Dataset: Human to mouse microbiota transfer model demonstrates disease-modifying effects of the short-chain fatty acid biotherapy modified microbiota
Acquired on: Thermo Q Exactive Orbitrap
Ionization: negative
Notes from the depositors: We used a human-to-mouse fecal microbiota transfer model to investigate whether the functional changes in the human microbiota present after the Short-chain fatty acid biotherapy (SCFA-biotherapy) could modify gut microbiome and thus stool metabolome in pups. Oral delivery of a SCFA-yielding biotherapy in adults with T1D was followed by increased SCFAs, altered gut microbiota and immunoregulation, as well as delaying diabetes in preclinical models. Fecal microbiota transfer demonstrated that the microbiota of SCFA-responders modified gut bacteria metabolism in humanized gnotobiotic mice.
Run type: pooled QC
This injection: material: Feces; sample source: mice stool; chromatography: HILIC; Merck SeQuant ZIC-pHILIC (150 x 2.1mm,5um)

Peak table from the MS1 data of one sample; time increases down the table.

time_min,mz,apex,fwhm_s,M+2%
7.34,120.0565,2.9e5,6,-
7.35,143.1075,8.0e5,34,-
7.37,281.6319,7.4e5,18,-
7.37,199.1700,4.3e5,51,-
7.37,157.1231,3.7e5,64,-
7.38,109.0405,4.4e5,9,-
7.38,107.0361,3.5e5,12,-
7.40,227.2013,1.6e6,64,-
7.41,293.1754,2.7e6,45,-
7.41,606.4077,3.2e5,24,-
7.41,269.0151,3.0e5,5,-
7.43,531.2995,5.1e5,15,-
7.43,299.0558,4.7e5,16,-
7.43,123.0562,3.0e5,18,-
7.43,329.0664,2.8e5,7,-
7.44,130.9310,4.4e5,8,-
7.46,116.9343,2.0e6,13,-
7.46,239.1398,3.9e5,27,-
7.46,284.2676,2.9e5,58,-
7.46,134.8651,2.7e5,18,-
7.47,94.9804,1.8e6,14,-
7.47,316.1350,1.2e6,11,-
7.47,611.2549,1.2e6,7,-
7.47,292.9970,5.1e5,7,-
7.47,129.0919,5.0e5,11,-
7.47,248.0923,4.7e5,8,-
7.47,221.0123,4.2e5,13,-
7.47,207.0298,3.1e5,8,-
7.47,140.0715,2.8e5,30,-
7.49,273.1703,8.1e5,5,-
7.49,248.0587,5.6e5,6,-
7.49,446.1553,5.2e5,6,-
7.49,330.2028,4.8e5,5,-
7.49,411.2372,4.2e5,7,-
7.49,809.4662,3.9e5,10,-
7.49,267.0868,3.8e5,7,-
7.49,317.6399,3.7e5,9,-
7.49,205.8669,3.6e5,7,-
7.49,324.1569,3.3e5,5,-
7.49,164.0714,2.8e5,6,-
7.50,281.1294,1.9e6,17,-
7.50,304.1169,6.6e5,8,-
7.50,232.0603,4.6e5,9,-
7.50,387.1551,4.1e5,6,-
7.50,287.0230,3.8e5,12,-
7.52,323.6258,2.2e6,21,-
7.52,123.9019,1.7e6,10,-
7.52,243.1708,1.4e6,5,-
7.52,125.8997,1.2e6,8,-
7.52,298.1319,9.1e5,8,-
7.52,387.1062,5.3e5,7,-
7.52,505.3507,5.0e5,7,-
7.52,297.1452,4.9e5,6,-
7.52,163.0399,4.0e5,7,-
7.52,569.3009,3.5e5,20,-
7.52,319.1310,2.9e5,11,-
7.53,582.3382,7.8e5,4,-
7.53,584.3547,6.3e5,7,-
7.53,170.9755,5.8e5,7,-
7.53,464.3124,5.1e5,5,-
7.55,237.1241,2.9e6,10,-
7.55,556.3250,1.8e6,5,-
7.55,301.1439,1.3e6,11,-
7.55,154.0871,1.3e6,7,-
7.56,436.2822,1.3e6,5,-
7.58,287.1501,3.0e6,15,-
7.58,103.0399,3.0e6,6,-
7.58,228.0509,2.9e6,9,-
7.58,122.0326,2.4e6,10,-
7.58,339.1555,2.4e6,10,-
7.58,223.1083,2.3e6,8,-
7.58,265.1194,2.2e6,8,-
7.58,365.1351,2.0e6,7,-
7.58,389.1636,1.8e6,8,-
7.58,277.1215,1.4e6,11,-
7.58,109.0293,1.2e6,8,-
7.59,380.1344,2.9e6,6,-
7.59,143.0348,2.9e6,12,-
7.59,204.0332,2.7e6,10,-
7.59,139.0399,2.5e6,8,-
7.59,278.1032,2.4e6,8,-
7.59,394.1135,2.2e6,8,-
7.59,351.2169,2.1e6,12,-
7.59,235.0609,2.1e6,7,-
7.59,212.0924,2.0e6,11,-
7.59,189.0765,1.9e6,11,-
7.59,201.1139,1.9e6,10,-
7.59,208.0614,1.9e6,10,-
7.59,283.0819,1.9e6,12,-
7.59,301.0560,1.8e6,10,-
7.59,379.1022,1.8e6,8,-
7.59,183.0661,1.8e6,10,-
7.59,318.0972,1.7e6,4,-
7.59,87.0085,1.7e6,12,-
7.59,276.0875,1.5e6,10,-
7.59,215.0925,1.5e6,12,-
7.59,154.0620,1.5e6,8,-
7.59,360.1096,1.4e6,6,-
7.59,197.0818,1.4e6,10,-
7.59,365.0863,1.3e6,12,-
7.59,349.0921,1.2e6,10,-
7.61,124.0401,3.0e6,10,-
7.61,248.0572,3.0e6,4,-
7.61,171.1024,2.9e6,15,-
7.61,209.0456,2.9e6,8,-
7.61,272.1614,2.9e6,6,-
7.61,311.0768,2.7e6,11,-
7.61,290.1032,2.7e6,8,-
7.61,423.1753,2.7e6,7,-
7.61,503.3356,2.6e6,14,-
7.61,499.3053,2.6e6,6,-
7.61,167.0711,2.5e6,5,-
7.61,377.1964,2.5e6,5,-
7.61,322.0930,2.5e6,9,-
7.61,581.2774,2.5e6,6,-
7.61,245.1391,2.5e6,5,-
7.61,318.0655,2.5e6,9,-
7.61,233.1035,2.5e6,7,-
7.61,153.0555,2.4e6,9,-
7.61,180.0664,2.4e6,10,-
7.61,256.0824,2.4e6,11,-
7.61,284.0776,2.3e6,8,-
7.61,327.2169,2.3e6,5,-
7.61,366.1179,2.3e6,6,-
7.61,377.0874,2.2e6,8,-
7.61,376.1029,2.2e6,8,-
7.61,195.0856,2.2e6,5,-
7.61,289.1654,2.2e6,14,-
7.61,215.1398,2.2e6,5,-
7.61,320.1129,2.2e6,5,-
7.61,171.0661,2.2e6,8,-
7.61,265.0715,2.2e6,6,-
7.61,233.0926,2.2e6,7,-
7.61,151.0579,2.1e6,5,-
7.61,141.0191,2.0e6,10,-
7.61,313.0920,2.0e6,9,-
7.61,326.1246,1.9e6,8,-
7.61,154.0509,1.8e6,6,-
7.61,354.1184,1.8e6,8,-
7.61,304.0835,1.8e6,7,-
7.61,226.1083,1.8e6,6,-
7.61,350.1237,1.8e6,10,-
7.61,192.0665,1.8e6,8,-
7.61,309.0611,1.8e6,9,-
7.61,299.1496,1.8e6,5,-
7.61,261.0875,1.7e6,8,-
7.61,352.1034,1.7e6,8,-
7.61,261.1131,1.7e6,8,-
7.61,157.0868,1.7e6,6,-
7.61,425.2174,1.7e6,7,-
7.61,300.1083,1.6e6,8,-
7.61,151.0513,1.6e6,5,-
7.61,210.0870,1.6e6,7,-
7.61,134.0471,1.6e6,7,-
7.61,227.0926,1.6e6,7,-
7.61,273.0980,1.6e6,9,-
7.61,237.0771,1.6e6,8,-
7.61,315.1071,1.6e6,10,-
7.61,207.0663,1.5e6,6,-
7.61,157.0504,1.5e6,8,-
7.61,367.2481,1.5e6,7,-
7.61,465.3211,1.4e6,5,-
7.61,315.0716,1.3e6,9,-
7.61,317.0863,1.3e6,10,-
7.63,485.2205,3.0e6,7,-
7.63,115.0399,3.0e6,6,-
7.63,159.0296,3.0e6,11,-
7.63,234.1092,3.0e6,5,-
7.63,475.1282,3.0e6,6,-
7.63,353.0871,3.0e6,7,-
7.63,240.0875,2.9e6,11,-
7.63,379.2478,2.9e6,6,-
7.63,209.0817,2.9e6,7,-
7.63,289.1282,2.9e6,6,-
7.63,260.1135,2.8e6,9,-
7.63,540.2544,2.8e6,6,-
7.63,244.0824,2.8e6,11,-
7.63,427.1297,2.8e6,5,-
7.63,247.1186,2.7e6,11,-
7.63,263.1289,2.7e6,6,-
7.63,349.1400,2.5e6,6,-
7.63,204.0911,2.5e6,5,-
7.63,188.0926,2.5e6,39,-
7.63,427.2327,2.5e6,6,-
7.63,342.2646,2.5e6,5,-
7.63,202.0178,2.5e6,8,-
7.63,236.0925,2.4e6,7,-
7.63,263.0697,2.4e6,7,-
7.63,227.1395,2.4e6,15,-
7.63,337.0919,2.4e6,9,-
7.63,350.1718,2.3e6,5,-
7.63,91.0552,2.3e6,7,-
7.63,367.2117,2.3e6,9,-
7.63,351.0386,2.3e6,10,-
7.63,292.0829,2.3e6,9,-
7.63,262.0723,2.2e6,7,-
7.63,309.0977,2.2e6,8,-
7.63,281.0660,2.2e6,9,-
7.63,222.0769,2.2e6,11,-
7.63,266.0666,2.1e6,9,-
7.63,293.0667,2.1e6,7,-
7.63,306.0977,2.0e6,10,-
7.63,379.2120,2.0e6,5,-
7.63,280.0590,2.0e6,6,-
7.63,217.1079,2.0e6,9,-
7.63,182.0821,2.0e6,7,-
7.63,213.0870,1.9e6,5,-
7.63,279.1350,1.9e6,9,-
7.63,340.1036,1.9e6,9,-
7.63,336.1083,1.9e6,9,-
7.63,221.0930,1.8e6,6,-
7.63,297.0608,1.8e6,8,-
7.63,200.0925,1.8e6,26,-
7.63,267.0868,1.8e6,5,-
7.63,353.1715,1.8e6,6,-
7.63,351.1795,1.7e6,8,-
7.63,349.2013,1.7e6,11,-
7.63,281.1146,1.7e6,6,-
7.63,401.2169,1.7e6,9,-
7.63,348.1080,1.7e6,8,-
7.63,266.1032,1.7e6,10,-
7.63,258.0980,1.7e6,10,-
7.63,272.1359,1.6e6,5,-
7.63,380.1817,1.6e6,6,-
7.63,231.0870,1.6e6,10,-
7.63,298.0931,1.6e6,8,-
7.63,131.0348,1.5e6,7,-
7.63,363.1797,1.5e6,12,-
7.63,229.1079,1.5e6,15,-
7.63,128.0174,1.4e6,6,-
7.63,285.0980,1.4e6,9,-
7.63,385.1127,1.4e6,8,-
7.63,94.0296,1.4e6,6,-
7.63,203.0923,1.3e6,7,-
7.63,235.0718,1.3e6,8,-
7.64,186.0228,3.0e6,10,-
7.64,304.6151,2.9e6,10,-
7.64,175.0609,2.8e6,12,-
7.64,312.1081,2.7e6,7,-
7.64,194.0473,2.4e6,8,-
7.64,255.0871,2.4e6,8,-
7.64,265.1441,2.2e6,8,-
7.64,170.0821,2.2e6,8,-
7.64,235.0277,2.2e6,11,-
7.64,224.6085,2.1e6,8,-
7.64,167.0347,2.0e6,9,-
7.64,235.1079,2.0e6,9,-
7.64,396.1290,1.9e6,8,-
7.64,302.1718,1.9e6,10,-
7.64,299.0755,1.9e6,11,-
7.64,155.0348,1.8e6,11,-
7.64,216.0775,1.7e6,9,-
7.64,207.0861,1.6e6,5,-
7.64,214.1082,1.6e6,9,-
7.64,259.1183,1.5e6,8,-
7.66,182.0457,2.3e6,11,-
7.66,609.1445,2.2e6,34,-
7.66,367.1021,2.1e6,13,-
7.66,338.1236,1.9e6,11,-
7.66,247.0820,1.9e6,15,-
7.66,303.0722,1.8e6,12,-
7.66,123.0449,1.7e6,13,-
7.66,197.0928,1.7e6,14,-
7.66,357.0808,1.3e6,10,-
7.66,354.0643,1.1e6,6,-
7.67,210.0406,2.7e6,9,-
7.67,168.0665,2.5e6,11,-
7.67,359.1128,2.4e6,11,-
7.67,246.0775,2.4e6,13,-
7.67,255.0514,2.1e6,5,-
7.67,235.0817,2.0e6,10,-
7.67,168.0300,1.8e6,7,-
7.67,349.0233,1.4e6,5,-
7.67,230.0755,1.3e6,7,-
7.67,245.1139,1.2e6,5,-
7.67,306.1570,1.2e6,6,-
7.67,221.0122,1.1e6,6,-
7.67,329.0856,8.8e5,24,-
7.69,277.0711,2.0e6,16,-
7.69,145.0505,1.7e6,23,-
7.69,275.0776,1.6e6,10,-
7.69,249.0070,1.1e6,5,-
7.69,545.1285,9.9e5,6,-
7.69,361.1613,9.3e5,5,-
7.72,171.0297,3.0e6,14,-
7.72,144.0664,1.8e6,15,-
7.72,297.1449,8.8e5,9,-
7.73,549.2364,1.2e6,10,-
7.73,150.0558,1.1e6,7,-
7.73,293.1755,9.6e5,102,-
7.73,257.0785,6.2e5,17,-
7.73,377.2175,5.9e5,27,-
7.73,232.1380,5.1e5,4,-
7.75,134.0610,9.8e5,10,-
7.75,579.1341,9.2e5,16,-
7.75,219.1234,8.3e5,16,-
7.75,210.9917,6.0e5,7,-
7.75,317.1352,5.9e5,5,-
7.75,134.0367,5.7e5,6,-
7.76,322.1157,7.1e5,11,-
7.76,403.1489,4.2e5,9,-
7.76,206.0749,4.1e5,5,-
7.78,350.0881,2.0e6,22,-
7.78,349.0019,1.4e6,20,-
7.78,265.1072,8.4e5,12,-
7.78,166.0143,6.9e5,10,-
7.78,281.1259,6.3e5,58,-
7.78,342.1184,5.5e5,35,-
7.78,232.0724,3.3e5,15,-
7.79,180.0333,2.9e6,14,-
7.79,249.0877,1.5e6,15,-
7.79,282.2517,7.0e5,25,-
7.79,459.1289,6.0e5,13,-
7.79,207.0769,5.3e5,21,-
7.81,188.0563,1.2e6,24,-
7.82,491.1246,2.0e6,13,-
7.82,256.0938,1.0e6,15,-
7.82,227.2014,7.6e5,83,-
7.82,363.1450,6.2e5,18,-
7.82,137.0354,5.9e5,14,-
7.82,237.0878,5.6e5,21,-
7.82,329.1348,4.8e5,15,-
7.84,181.0687,9.7e5,15,-
7.84,245.0580,8.2e5,9,-
7.84,421.1596,4.8e5,16,-
7.84,392.1805,3.9e5,9,-
7.84,248.0568,3.6e5,9,-
7.85,129.0555,1.7e6,19,-
7.85,120.0534,5.5e5,7,-
7.85,197.0125,5.3e5,8,-
7.85,314.1364,5.3e5,5,-
7.85,138.0195,3.5e5,7,-
7.87,125.8997,1.1e6,148,-
7.87,173.9973,7.3e5,15,-
7.87,165.0367,6.9e5,10,-
7.87,368.1339,6.7e5,57,-
7.87,203.0350,6.1e5,14,-
7.87,187.0379,5.9e5,11,-
7.88,241.2171,1.1e6,96,-
7.88,240.0602,9.8e5,15,-
7.88,188.0351,7.7e5,12,-
7.88,218.0125,6.4e5,13,-
7.88,234.0881,6.2e5,20,-
7.88,194.0819,6.2e5,35,-
7.88,286.1290,5.9e5,33,-
7.88,417.0816,5.2e5,15,-
7.88,111.0449,4.4e5,15,-
7.88,191.0823,4.2e5,17,-
7.90,349.1516,1.5e6,20,-
7.90,461.1079,5.6e5,49,-
7.90,327.0714,4.3e5,25,-
7.90,204.0775,3.3e5,5,-
7.91,274.0931,6.0e5,27,-
7.91,179.0824,4.7e5,33,-
7.91,289.5657,4.4e5,16,-
7.91,325.1401,4.3e5,42,-
7.91,406.1975,3.8e5,12,-
7.91,368.0992,3.5e5,5,-
7.93,432.1221,2.1e6,20,-
7.93,288.1559,1.4e6,36,-
7.93,165.0439,1.3e6,11,-
7.93,267.1462,7.5e5,27,-
7.93,189.0555,6.4e5,12,-
7.93,227.0754,5.6e5,20,-
7.93,240.0986,4.6e5,9,-
7.93,233.0453,4.6e5,11,-
7.93,269.0969,4.5e5,7,-
7.94,214.0718,2.5e6,57,-
7.94,251.1027,1.8e6,34,-
7.94,299.0717,1.2e6,26,-
7.94,253.1080,1.2e6,14,-
7.94,318.1094,1.1e6,20,-
7.94,153.0303,4.8e5,12,-
7.94,398.1442,4.0e5,14,-
7.94,226.0179,3.7e5,11,-
7.96,123.9019,1.6e6,149,-
7.96,130.0871,7.0e5,44,-
7.96,397.1713,6.8e5,10,-
7.96,201.0225,5.8e5,14,-
7.96,151.0069,5.6e5,9,-
7.96,278.1019,5.1e5,8,-
7.96,196.0705,4.1e5,15,-
7.96,259.1300,3.6e5,12,-
7.96,231.0978,3.1e5,15,-
7.97,261.0977,7.2e5,56,-
7.97,359.1455,7.2e5,21,-
7.97,251.0766,5.1e5,22,-
7.99,554.1390,1.2e6,17,-
7.99,163.0399,7.3e5,12,-
7.99,262.0856,7.2e5,19,-
7.99,358.1976,6.8e5,20,-
7.99,451.3282,5.5e5,128,-
7.99,169.0980,4.4e5,8,-
7.99,307.1031,4.3e5,5,-
8.00,139.0034,9.2e5,42,-
8.00,226.0910,8.7e5,55,-
8.00,221.0124,7.9e5,11,-
8.00,190.0735,7.6e5,13,-
8.00,219.0882,6.1e5,14,-
8.00,343.1505,5.4e5,65,-
